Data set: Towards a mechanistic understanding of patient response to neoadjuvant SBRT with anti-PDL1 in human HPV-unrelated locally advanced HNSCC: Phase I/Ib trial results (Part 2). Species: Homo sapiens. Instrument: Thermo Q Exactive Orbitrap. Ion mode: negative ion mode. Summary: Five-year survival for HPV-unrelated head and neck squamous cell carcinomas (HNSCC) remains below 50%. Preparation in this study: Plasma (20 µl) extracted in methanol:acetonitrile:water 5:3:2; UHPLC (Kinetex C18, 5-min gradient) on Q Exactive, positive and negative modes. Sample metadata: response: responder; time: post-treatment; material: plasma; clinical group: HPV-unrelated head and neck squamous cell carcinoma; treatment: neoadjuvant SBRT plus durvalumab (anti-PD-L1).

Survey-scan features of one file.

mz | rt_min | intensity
874.974 | 0.76 | 2.6e4
278.950 | 0.76 | 2.6e4
388.922 | 0.76 | 2.5e4
434.980 | 0.76 | 2.4e4
281.992 | 0.76 | 2.3e4
399.991 | 0.76 | 2.0e4
346.937 | 0.76 | 1.9e4
914.929 | 0.76 | 1.9e4
534.925 | 0.76 | 1.8e4
413.003 | 0.77 | 1.4e5
560.977 | 0.77 | 7.2e4
199.069 | 0.77 | 7.1e4
628.965 | 0.77 | 6.7e4
682.937 | 0.77 | 5.1e4
173.081 | 0.77 | 4.2e4
750.925 | 0.77 | 4.2e4
534.964 | 0.77 | 3.8e4
492.990 | 0.77 | 3.8e4
109.985 | 0.77 | 2.4e4
400.946 | 0.77 | 2.1e4
360.989 | 0.77 | 1.6e4
345.015 | 0.77 | 2.0e5
263.012 | 0.77 | 1.8e5
396.971 | 0.77 | 1.4e5
464.959 | 0.77 | 1.2e5
532.946 | 0.77 | 9.4e4
546.962 | 0.77 | 9.4e4
478.975 | 0.77 | 8.7e4
614.950 | 0.77 | 8.2e4
427.018 | 0.77 | 7.8e4
495.006 | 0.77 | 7.4e4
452.961 | 0.77 | 7.1e4
600.934 | 0.77 | 6.1e4
410.987 | 0.77 | 5.8e4
586.918 | 0.77 | 4.7e4
438.945 | 0.77 | 4.3e4
238.931 | 0.77 | 4.0e4
668.921 | 0.77 | 3.5e4
170.943 | 0.77 | 3.2e4
562.935 | 0.77 | 2.9e4
654.906 | 0.77 | 2.7e4
736.908 | 0.77 | 2.6e4
428.976 | 0.77 | 2.5e4
586.955 | 0.77 | 2.4e4
414.961 | 0.77 | 2.4e4
372.927 | 0.77 | 1.9e4
440.914 | 0.77 | 1.8e4
182.012 | 0.77 | 1.7e4
353.083 | 0.78 | 1.7e5
367.098 | 0.78 | 1.7e5
382.956 | 0.78 | 1.6e5
127.039 | 0.78 | 1.5e5
339.067 | 0.78 | 1.4e5
370.957 | 0.78 | 1.3e5
450.944 | 0.78 | 9.5e4
435.086 | 0.78 | 8.3e4
328.984 | 0.78 | 7.8e4
518.931 | 0.78 | 7.6e4
421.071 | 0.78 | 5.0e4
449.102 | 0.78 | 4.6e4
185.081 | 0.78 | 4.5e4
504.915 | 0.78 | 4.3e4
572.939 | 0.78 | 4.2e4
558.924 | 0.78 | 4.1e4
389.081 | 0.78 | 3.5e4
346.974 | 0.78 | 3.3e4
436.964 | 0.78 | 3.3e4
624.895 | 0.78 | 2.5e4
626.911 | 0.78 | 2.2e4
548.920 | 0.78 | 2.2e4
480.933 | 0.78 | 2.2e4
386.931 | 0.78 | 2.2e4
374.943 | 0.78 | 2.1e4
494.949 | 0.78 | 1.7e4
203.947 | 0.78 | 1.6e4
375.065 | 0.79 | 4.4e4
504.951 | 0.79 | 3.6e4
407.055 | 0.79 | 3.2e4
443.052 | 0.79 | 2.7e4
360.928 | 0.79 | 2.5e4
612.895 | 0.79 | 2.1e4
368.940 | 0.79 | 1.8e5
314.969 | 0.79 | 1.8e5
293.062 | 0.79 | 8.9e4
81.033 | 0.79 | 8.5e4
436.928 | 0.79 | 8.2e4
229.019 | 0.79 | 7.7e4
261.051 | 0.79 | 5.3e4
361.049 | 0.79 | 5.3e4
490.936 | 0.79 | 4.5e4
528.876 | 0.79 | 4.5e4
356.940 | 0.79 | 4.3e4
307.077 | 0.79 | 4.2e4
358.912 | 0.79 | 4.1e4
544.908 | 0.79 | 3.7e4
159.065 | 0.79 | 3.6e4
333.054 | 0.79 | 3.0e4
556.906 | 0.79 | 2.8e4
246.981 | 0.80 | 1.9e5
326.930 | 0.80 | 1.8e5
